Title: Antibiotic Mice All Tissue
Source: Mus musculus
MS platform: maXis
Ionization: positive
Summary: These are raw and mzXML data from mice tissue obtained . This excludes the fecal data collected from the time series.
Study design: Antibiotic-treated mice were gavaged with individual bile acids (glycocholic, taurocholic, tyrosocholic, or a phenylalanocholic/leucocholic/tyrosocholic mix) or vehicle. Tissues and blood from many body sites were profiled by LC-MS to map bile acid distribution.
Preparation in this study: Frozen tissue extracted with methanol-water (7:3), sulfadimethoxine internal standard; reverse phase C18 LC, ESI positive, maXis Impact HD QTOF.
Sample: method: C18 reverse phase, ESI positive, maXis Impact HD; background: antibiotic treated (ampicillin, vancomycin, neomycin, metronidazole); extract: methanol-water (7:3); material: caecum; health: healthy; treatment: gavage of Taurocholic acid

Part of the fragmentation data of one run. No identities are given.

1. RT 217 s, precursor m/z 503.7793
120.084(0.13) 129.104(0.18) 136.077(1.00) 162.057(0.20) 190.053(0.10) 199.181(0.13) 208.060(0.20) 212.105(0.13) 229.153(0.11) 294.183(0.11).

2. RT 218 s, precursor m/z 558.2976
127.089(0.52) 136.078(0.26) 155.080(0.37) 162.057(0.86) 190.053(1.00) 203.143(0.29) 208.066(0.63) 244.095(0.93) 329.186(0.49) 357.194(0.38).

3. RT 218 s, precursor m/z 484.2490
110.075(0.42) 129.107(0.29) 136.073(0.40) 145.028(0.26) 163.041(0.38) 177.056(1.00) 220.100(0.41) 229.156(0.29) 234.116(0.65) 322.217(0.27).

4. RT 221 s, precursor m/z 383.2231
104.055(0.43) 120.082(1.00) 129.104(0.47) 130.089(0.29) 147.112(0.66) 197.131(0.28) 214.156(0.46) 219.152(0.38) 246.183(0.40) 260.106(0.31).

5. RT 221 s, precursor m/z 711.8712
185.165(0.13) 213.161(0.14) 229.156(1.00) 230.158(0.14) 328.191(0.06) 352.105(0.04) 711.873(0.04).

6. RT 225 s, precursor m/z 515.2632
104.054(0.23) 120.082(0.25) 206.101(0.27) 248.162(0.10) 251.122(1.00) 252.127(0.16) 279.118(0.23) 428.254(0.08) 446.264(0.46) 447.269(0.10).

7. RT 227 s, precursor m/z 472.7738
86.099(0.23) 143.120(0.18) 175.120(0.15) 215.142(0.20) 231.116(0.19) 232.143(0.16) 242.152(0.56) 243.137(0.17) 428.266(1.00) 429.266(0.23).

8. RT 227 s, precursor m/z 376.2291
86.099(0.23) 98.098(0.11) 104.055(0.20) 120.083(0.15) 124.114(0.20) 169.136(0.14) 172.118(1.00) 173.119(0.11) 217.139(0.58) 218.144(0.07).

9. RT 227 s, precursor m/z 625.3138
222.100(0.11) 251.142(0.08) 263.142(0.21) 281.152(0.09) 299.164(0.10) 309.149(0.09) 317.171(0.09) 540.012(0.16) 622.038(1.00) 623.040(0.39).

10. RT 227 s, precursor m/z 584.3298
136.078(0.18) 147.046(0.30) 169.098(0.25) 177.055(1.00) 183.150(0.26) 229.159(0.13) 282.181(0.24) 302.198(0.15) 395.265(0.18) 441.189(0.15).

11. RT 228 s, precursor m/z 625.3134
222.102(0.06) 251.143(0.09) 263.141(0.18) 281.150(0.09) 299.163(0.12) 317.175(0.12) 477.995(0.06) 540.013(0.16) 622.037(1.00) 623.038(0.35).

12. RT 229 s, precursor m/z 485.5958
86.098(0.25) 104.054(0.49) 129.105(0.32) 147.114(0.32) 158.100(0.31) 183.150(0.26) 201.125(0.22) 203.123(1.00) 256.170(0.28) 357.255(0.24).

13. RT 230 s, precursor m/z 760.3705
101.072(0.21) 230.080(0.16) 247.103(0.19) 358.140(1.00) 359.141(0.21) 516.227(0.14) 544.223(0.45) 545.227(0.13) 643.288(0.26) 757.431(0.13).

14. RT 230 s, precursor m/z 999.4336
234.151(1.00) 387.157(0.68) 420.218(0.43) 420.247(0.39) 573.240(0.69) 630.282(0.51) 631.264(0.31) 793.354(0.39) 794.309(0.33) 999.430(0.52).

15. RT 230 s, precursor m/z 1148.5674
327.206(0.06) 627.316(0.06) 693.341(0.10) 756.370(0.14) 823.381(0.06) 884.436(0.13) 885.429(0.05) 936.451(0.06) 1031.503(0.07) 1148.577(1.00).

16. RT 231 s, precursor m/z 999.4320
234.147(1.00) 387.156(0.77) 420.227(0.83) 545.244(0.43) 573.237(0.91) 630.256(0.80) 631.260(0.28) 793.327(0.60) 817.403(0.31) 999.438(0.31).

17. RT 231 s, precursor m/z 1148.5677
456.246(0.51) 756.364(0.58) 867.422(0.56) 884.434(1.00) 885.438(0.55) 935.420(0.47) 935.461(0.76) 935.509(0.80) 1031.498(0.64) 1055.679(0.43).

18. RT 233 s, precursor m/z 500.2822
116.068(0.11) 177.056(0.29) 199.180(0.16) 215.141(0.12) 229.156(1.00) 230.159(0.11) 234.113(0.17) 272.161(0.19) 322.214(0.12) 498.261(0.25).

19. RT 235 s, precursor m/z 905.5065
227.105(0.22) 340.186(0.47) 441.236(0.17) 540.309(0.16) 592.305(1.00) 593.300(0.28) 653.394(0.32) 693.354(0.16) 817.471(0.16) 905.507(0.64).

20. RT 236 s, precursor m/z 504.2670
132.103(1.00) 155.084(0.58) 195.089(0.59) 203.141(0.95) 226.118(0.50) 228.049(0.48) 229.154(0.94) 260.199(0.44) 331.075(0.85) 357.213(0.92).

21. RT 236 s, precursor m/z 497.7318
120.083(0.46) 127.052(1.00) 129.101(0.50) 145.064(0.39) 147.116(0.46) 173.056(0.36) 177.056(0.67) 212.102(0.93) 229.155(0.83) 398.183(0.43).

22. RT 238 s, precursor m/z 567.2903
136.076(1.00) 137.079(0.09) 235.118(0.33) 265.118(0.68) 266.121(0.10) 293.114(0.37) 340.199(0.14) 350.135(0.17) 437.253(0.48) 438.256(0.15).

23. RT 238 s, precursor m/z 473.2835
120.083(1.00) 143.118(0.72) 171.110(0.52) 175.117(0.21) 185.092(0.28) 189.125(0.27) 217.139(0.28) 229.120(0.24) 245.130(0.22) 331.219(0.20).

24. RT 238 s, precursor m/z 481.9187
110.074(0.24) 120.084(1.00) 121.087(0.17) 129.104(0.19) 147.115(0.30) 191.117(0.57) 221.132(0.41) 249.126(0.31) 287.095(0.20) 480.289(0.19).

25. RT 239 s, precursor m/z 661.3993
120.080(0.09) 185.092(0.13) 187.107(0.09) 215.139(1.00) 216.140(0.14) 233.165(0.32) 261.161(0.33) 262.163(0.07) 302.170(0.29) 360.229(0.09).

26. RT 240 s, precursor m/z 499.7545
136.075(0.21) 147.099(0.10) 183.109(0.10) 201.084(0.18) 201.119(1.00) 202.129(0.14) 229.114(0.12) 270.187(0.09) 278.148(0.14) 380.129(0.16).

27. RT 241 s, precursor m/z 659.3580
187.138(0.23) 215.140(1.00) 217.083(0.08) 217.129(0.07) 233.147(0.17) 300.134(0.07) 302.162(0.14) 401.179(0.08) 532.203(0.09) 532.277(0.17).

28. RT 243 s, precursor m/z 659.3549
203.083(0.09) 207.076(0.09) 213.115(0.12) 215.074(0.23) 215.145(1.00) 247.116(0.10) 302.198(0.09) 310.177(0.12) 401.175(0.12) 532.275(0.16).

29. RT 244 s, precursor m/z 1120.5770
398.151(0.12) 493.287(0.14) 497.232(0.23) 628.323(1.00) 629.293(0.27) 629.341(0.54) 741.443(0.23) 989.461(0.19) 989.496(0.20) 990.442(0.14).

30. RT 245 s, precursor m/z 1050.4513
513.192(0.11) 538.256(0.21) 632.277(0.11) 660.275(0.14) 832.329(0.20) 833.331(0.16) 927.394(0.11) 945.398(0.18) 946.419(0.10) 1050.452(1.00).

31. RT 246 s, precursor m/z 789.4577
120.083(0.27) 171.118(0.23) 280.172(0.32) 298.183(0.53) 318.189(0.23) 397.255(0.34) 472.288(1.00) 597.356(0.27) 615.369(0.24) 619.359(0.23).

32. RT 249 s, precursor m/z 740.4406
189.125(0.48) 212.108(0.33) 296.199(0.35) 299.174(0.32) 317.186(0.86) 385.247(0.33) 453.250(0.62) 641.372(1.00) 642.373(0.35) 726.421(0.42).

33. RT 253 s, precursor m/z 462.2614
116.065(0.40) 120.072(1.00) 121.078(0.15) 172.128(0.78) 173.125(0.19) 175.103(0.16) 200.101(0.27) 200.128(0.15) 263.117(0.14) 263.145(0.28).

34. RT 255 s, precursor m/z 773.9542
229.154(0.08) 337.250(0.06) 462.257(0.12) 462.282(0.12) 463.281(0.11) 480.276(1.00) 481.225(0.08) 481.281(0.26) 482.281(0.10) 498.284(0.32).

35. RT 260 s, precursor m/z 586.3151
86.097(0.09) 120.082(0.33) 145.098(0.25) 147.114(0.12) 173.093(0.17) 185.165(1.00) 186.168(0.09) 213.160(0.40) 262.117(0.12) 320.161(0.09).

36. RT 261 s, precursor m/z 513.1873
126.021(0.27) 136.075(0.09) 145.027(0.24) 177.053(1.00) 178.055(0.14) 208.060(0.14) 209.127(0.09) 337.250(0.23) 353.251(0.09) 462.270(0.12).

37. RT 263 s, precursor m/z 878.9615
147.042(0.12) 177.051(0.24) 207.064(0.13) 265.152(0.37) 291.137(0.18) 318.106(0.11) 441.151(0.15) 441.199(1.00) 442.199(0.17) 481.179(0.14).

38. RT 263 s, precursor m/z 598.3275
120.080(0.16) 185.099(0.13) 211.143(0.16) 229.153(0.17) 243.137(0.15) 311.169(0.13) 400.274(0.19) 462.260(1.00) 463.272(0.27) 480.277(0.36).

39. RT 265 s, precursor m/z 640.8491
116.071(0.15) 199.180(0.63) 207.116(0.25) 227.172(1.00) 229.151(0.39) 235.112(0.18) 244.158(0.22) 326.238(0.54) 364.148(0.19) 425.313(0.23).

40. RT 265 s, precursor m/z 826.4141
155.076(0.36) 229.153(1.00) 283.146(0.58) 286.173(0.74) 311.141(0.63) 312.151(0.32) 368.164(0.25) 385.244(0.41) 442.178(0.64) 541.239(0.25).

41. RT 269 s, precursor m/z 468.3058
110.072(1.00) 111.074(0.19) 112.091(0.08) 120.081(0.09) 156.077(0.89) 157.078(0.07) 225.163(0.07) 422.269(0.07) 422.304(0.19) 468.310(0.50).

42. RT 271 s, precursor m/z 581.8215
120.079(0.09) 136.076(0.11) 185.163(1.00) 186.166(0.17) 213.156(0.37) 228.132(0.10) 259.105(0.15) 262.116(0.12) 293.208(0.21) 327.199(0.19).

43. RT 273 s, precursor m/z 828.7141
136.077(0.06) 159.091(0.09) 203.102(0.20) 229.153(1.00) 230.156(0.17) 254.110(0.09) 274.103(0.09) 387.151(0.13) 392.210(0.06) 545.232(0.08).

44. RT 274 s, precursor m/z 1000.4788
229.115(0.11) 229.154(1.00) 230.160(0.15) 462.266(0.72) 463.276(0.25) 464.269(0.10) 480.281(0.42) 498.295(0.31) 499.294(0.23) 516.308(0.19).

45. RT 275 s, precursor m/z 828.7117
159.090(0.07) 203.106(0.15) 229.154(1.00) 230.153(0.17) 254.113(0.16) 274.100(0.23) 387.147(0.17) 462.269(0.07) 573.219(0.10) 630.256(0.10).

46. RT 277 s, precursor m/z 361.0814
84.080(0.05) 167.070(0.08) 182.058(0.22) 183.027(0.06) 194.054(0.12) 200.055(0.05) 228.047(1.00) 229.018(0.05) 229.052(0.15) 230.043(0.07).

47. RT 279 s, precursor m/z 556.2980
129.104(0.16) 183.095(0.12) 201.125(1.00) 229.056(0.12) 229.115(0.25) 260.136(0.15) 260.201(0.28) 380.099(0.14) 380.170(0.16) 391.247(0.12).

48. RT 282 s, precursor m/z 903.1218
174.061(0.08) 215.152(0.10) 229.155(1.00) 230.141(0.16) 268.171(0.08) 343.183(0.18) 343.219(0.08) 403.159(0.11) 414.218(0.12) 456.281(0.14).

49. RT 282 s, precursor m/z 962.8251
207.070(0.16) 215.135(1.00) 244.156(0.23) 354.168(0.10) 357.266(0.15) 482.273(0.10) 726.408(0.10) 839.482(0.18) 960.496(0.19) 960.555(0.14).

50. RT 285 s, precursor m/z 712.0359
86.098(0.12) 173.091(0.16) 185.167(1.00) 213.119(0.12) 213.163(0.51) 215.139(0.18) 229.151(0.10) 233.173(0.12) 314.217(0.25) 320.161(0.11).

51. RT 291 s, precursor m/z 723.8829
136.075(0.11) 147.045(0.08) 181.117(0.07) 217.113(1.00) 218.119(0.06) 219.079(0.11) 228.126(0.25) 229.149(0.12) 269.108(0.10) 295.212(0.06).

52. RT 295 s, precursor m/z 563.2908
116.067(0.19) 209.119(0.29) 225.157(0.48) 253.149(1.00) 254.154(0.17) 263.132(1.00) 264.135(0.19) 273.160(0.28) 400.213(0.35) 401.222(0.20).

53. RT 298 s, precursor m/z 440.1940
120.082(0.07) 145.027(0.25) 165.081(0.07) 177.055(1.00) 178.053(0.12) 179.036(0.07) 185.056(0.06) 217.116(0.08) 325.105(0.12) 351.088(0.11).

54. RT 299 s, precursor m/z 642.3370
141.006(0.10) 215.140(0.17) 217.135(0.09) 305.211(0.41) 345.182(0.09) 407.214(0.12) 466.320(1.00) 467.318(0.24) 468.336(0.10) 642.329(0.20).

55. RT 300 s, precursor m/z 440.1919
117.039(0.08) 120.078(0.08) 145.033(0.20) 177.053(1.00) 178.050(0.25) 308.063(0.09) 325.082(0.12) 337.230(0.14) 351.089(0.08) 397.196(0.07).

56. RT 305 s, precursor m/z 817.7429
159.096(0.12) 173.129(1.00) 174.134(0.15) 201.117(0.79) 316.151(0.79) 317.144(0.15) 451.210(0.29) 479.208(0.37) 638.298(0.13) 665.293(0.14).

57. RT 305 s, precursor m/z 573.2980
116.069(0.49) 120.081(0.32) 154.050(0.17) 170.082(0.29) 239.149(0.15) 263.147(0.22) 283.145(0.82) 283.176(1.00) 284.181(0.23) 311.173(0.16).

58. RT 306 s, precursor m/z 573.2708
116.072(0.25) 120.085(0.22) 170.072(0.31) 172.104(0.18) 239.135(0.23) 263.147(0.24) 283.161(1.00) 284.160(0.18) 284.186(0.24) 311.156(0.14).

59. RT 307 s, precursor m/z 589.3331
86.100(0.05) 136.078(0.05) 176.105(0.08) 199.185(0.10) 220.098(1.00) 221.100(0.22) 222.062(0.06) 267.177(0.08) 295.162(0.08) 333.186(0.07).

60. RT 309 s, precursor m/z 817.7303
173.127(0.88) 174.130(0.12) 201.121(0.64) 316.148(1.00) 317.146(0.11) 451.216(0.31) 479.210(0.42) 665.287(0.22) 666.294(0.10) 817.721(0.26).

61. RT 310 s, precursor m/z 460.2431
84.083(0.08) 110.075(0.09) 116.073(0.14) 120.083(1.00) 123.047(0.11) 129.104(0.07) 136.078(0.07) 210.102(0.07) 215.142(0.07) 230.161(0.07).

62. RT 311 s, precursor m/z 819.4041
173.129(0.96) 201.124(1.00) 316.143(0.99) 317.145(0.16) 451.205(0.26) 479.220(0.41) 665.283(0.21) 817.679(0.19) 817.767(0.18) 817.820(0.17).

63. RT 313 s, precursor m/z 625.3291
393.972(0.04) 413.974(0.05) 475.999(0.04) 477.991(0.08) 540.012(0.22) 541.007(0.05) 558.009(0.05) 622.033(1.00) 623.037(0.38).

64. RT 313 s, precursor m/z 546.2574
85.034(0.10) 110.083(0.11) 123.051(0.29) 136.076(0.12) 277.214(0.08) 305.209(0.57) 306.214(0.17) 407.243(0.10) 466.310(1.00) 467.324(0.23).

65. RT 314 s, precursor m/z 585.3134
86.101(0.14) 120.093(0.11) 129.096(0.11) 130.112(0.11) 216.101(1.00) 217.103(0.17) 227.112(0.11) 329.187(0.69) 330.189(0.23) 558.019(0.11).

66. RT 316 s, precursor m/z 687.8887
171.111(0.09) 192.074(0.11) 337.257(0.17) 462.268(1.00) 463.263(0.37) 463.291(0.42) 653.302(0.13) 653.373(0.13) 671.310(0.10) 685.447(0.09).

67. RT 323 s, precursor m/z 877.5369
177.047(0.13) 229.144(0.07) 280.237(0.06) 325.185(0.06) 361.282(0.43) 362.274(0.08) 365.278(0.06) 365.314(0.09) 379.289(1.00) 380.293(0.13).

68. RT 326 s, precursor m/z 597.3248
110.071(0.11) 120.082(0.14) 200.139(0.11) 210.092(0.73) 238.086(1.00) 239.088(0.42) 256.093(0.16) 323.175(0.42) 324.180(0.10) 351.170(0.24).

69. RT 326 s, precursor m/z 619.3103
293.214(0.13) 393.974(0.20) 413.970(0.12) 415.974(0.11) 455.982(0.11) 475.995(0.18) 477.989(0.39) 540.004(1.00) 558.012(0.26) 619.312(0.30).

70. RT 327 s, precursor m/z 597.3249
136.075(0.15) 187.071(0.11) 197.081(0.49) 210.088(0.58) 211.090(0.15) 238.086(1.00) 239.089(0.20) 256.098(0.37) 323.170(0.29) 324.179(0.13).

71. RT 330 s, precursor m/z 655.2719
84.089(0.04) 120.069(0.06) 159.063(0.04) 159.101(0.04) 165.084(0.04) 187.110(0.04) 199.183(0.04) 201.116(0.06) 267.187(0.04) 655.277(1.00).

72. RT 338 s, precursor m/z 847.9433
189.122(0.40) 219.129(0.54) 242.151(0.40) 246.139(0.65) 317.179(1.00) 329.182(0.35) 343.118(0.45) 347.190(0.87) 414.158(0.93) 688.357(0.38).

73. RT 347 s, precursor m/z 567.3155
116.069(0.06) 129.104(0.06) 151.076(0.12) 198.090(0.76) 199.091(0.14) 226.084(1.00) 227.088(0.15) 229.149(0.06) 311.167(0.07) 339.168(0.12).

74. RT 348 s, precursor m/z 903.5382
589.291(1.00) 590.296(0.42) 591.299(0.14).

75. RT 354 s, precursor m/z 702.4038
227.175(0.05) 229.154(0.07) 287.174(0.12) 315.164(0.06) 333.181(1.00) 334.185(0.17) 335.184(0.05) 474.265(0.04).

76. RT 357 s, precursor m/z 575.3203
116.070(0.14) 124.111(0.09) 172.117(0.09) 206.097(0.15) 271.177(1.00) 272.181(0.15) 299.173(0.33) 319.182(0.17) 399.247(0.17) 400.254(0.11).

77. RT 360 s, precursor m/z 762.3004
119.086(0.10) 165.091(0.11) 184.072(1.00) 229.119(0.15) 247.095(0.10) 299.137(0.21) 300.150(0.16) 437.180(0.12) 475.170(0.89) 476.179(0.19).

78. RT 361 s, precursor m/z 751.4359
120.076(0.08) 121.106(0.05) 203.102(0.05) 203.193(0.05) 229.151(0.06) 245.130(0.05) 337.245(0.10) 437.193(1.00) 438.199(0.32) 439.193(0.09).

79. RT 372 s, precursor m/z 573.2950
86.094(0.16) 98.990(0.09) 109.030(0.09) 129.102(0.09) 136.076(0.08) 155.007(0.26) 206.101(0.07) 261.031(0.09) 313.271(1.00) 314.277(0.09).

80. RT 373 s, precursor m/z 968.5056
172.013(0.05) 177.054(0.05) 288.157(0.05) 337.197(0.05) 385.155(0.05) 448.305(0.05) 494.306(0.05) 533.313(0.06) 700.290(0.05) 968.505(1.00).

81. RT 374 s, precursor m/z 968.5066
120.080(0.54) 154.069(0.62) 191.108(0.65) 494.316(1.00) 616.183(0.78) 658.443(0.56) 672.399(0.65) 891.549(0.55) 924.469(0.97) 926.262(0.56).

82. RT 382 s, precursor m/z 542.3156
86.097(0.05) 125.001(0.05) 136.074(0.06) 146.981(0.27) 184.072(1.00) 337.271(0.13) 338.280(0.05) 483.244(0.06).

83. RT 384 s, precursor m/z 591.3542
130.072(0.08) 136.074(0.08) 159.106(0.07) 188.146(0.39) 222.125(0.70) 223.131(0.18) 335.207(1.00) 336.219(0.28) 363.195(0.30) 476.295(0.10).

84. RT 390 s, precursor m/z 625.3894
151.076(0.78) 152.077(0.13) 165.093(0.06) 175.075(0.13) 217.085(0.11) 291.082(0.10) 477.993(0.07) 540.010(0.12) 622.031(1.00) 623.033(0.36).

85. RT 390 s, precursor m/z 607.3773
151.076(1.00) 152.074(0.13) 175.075(0.30) 177.080(0.10) 217.087(0.34) 218.091(0.10) 247.095(0.09) 291.089(0.14) 396.301(0.09) 607.384(0.09).

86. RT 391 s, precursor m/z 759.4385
132.102(0.06) 184.072(1.00) 346.176(0.04) 477.267(0.17) 478.271(0.09).

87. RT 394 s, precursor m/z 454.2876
282.274(0.16) 283.283(0.06) 313.269(1.00) 314.273(0.18).

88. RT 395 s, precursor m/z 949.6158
184.073(1.00) 185.075(0.09) 496.336(0.97) 497.340(0.20) 498.345(0.06).

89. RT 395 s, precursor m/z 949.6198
184.073(1.00) 185.074(0.07) 454.294(0.05) 496.252(0.05) 496.335(0.92) 497.341(0.24) 518.325(0.06).

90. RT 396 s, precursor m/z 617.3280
151.074(1.00) 165.089(0.09) 175.073(0.35) 177.085(0.13) 191.104(0.45) 205.120(0.17) 217.083(0.36) 247.091(0.38) 273.074(0.10) 291.083(0.30).

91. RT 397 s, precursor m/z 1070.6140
184.072(0.05) 313.273(0.16) 314.285(0.05) 393.242(0.06) 436.273(0.25) 437.274(0.05) 450.297(0.11) 454.283(1.00) 455.280(0.19) 1066.163(0.06).

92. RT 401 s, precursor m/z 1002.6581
104.105(0.08) 173.131(0.06) 481.290(0.07) 496.330(1.00) 497.345(0.26) 518.316(0.37) 519.324(0.19) 520.318(0.07) 991.670(0.44) 992.665(0.19).

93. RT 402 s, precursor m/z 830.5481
104.107(0.31) 301.216(0.06) 459.135(0.05) 459.243(0.42) 460.240(0.06) 496.328(0.09) 499.271(0.06) 518.316(1.00) 519.317(0.27) 520.321(0.08).

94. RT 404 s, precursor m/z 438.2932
84.082(0.04) 98.982(0.05) 155.007(0.07) 266.279(1.00) 267.283(0.19) 284.290(0.23).

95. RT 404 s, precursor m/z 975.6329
104.109(0.08) 184.075(0.14) 459.256(0.04) 496.336(1.00) 497.336(0.29) 498.367(0.05) 519.322(0.04) 519.342(0.05).

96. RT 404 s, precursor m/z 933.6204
104.107(0.09) 184.070(0.23) 496.334(1.00) 497.337(0.34) 498.336(0.06).

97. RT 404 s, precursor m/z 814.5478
104.106(0.36) 184.068(0.05) 459.241(0.35) 460.242(0.07) 518.315(1.00) 519.310(0.40) 520.301(0.05).

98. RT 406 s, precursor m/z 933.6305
104.106(0.11) 184.070(0.17) 438.291(0.07) 496.266(0.05) 496.333(1.00) 497.340(0.23).

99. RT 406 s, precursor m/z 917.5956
266.279(0.10) 284.289(0.18) 339.285(0.42) 340.295(0.11) 438.308(0.41) 439.299(0.11) 462.291(0.21) 480.304(1.00) 481.311(0.34) 482.257(0.12).

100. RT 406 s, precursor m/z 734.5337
155.011(0.09) 184.069(0.29) 198.050(0.07) 266.280(0.47) 267.282(0.11) 284.290(0.21) 364.264(0.07) 420.290(0.15) 438.294(1.00) 439.296(0.22).
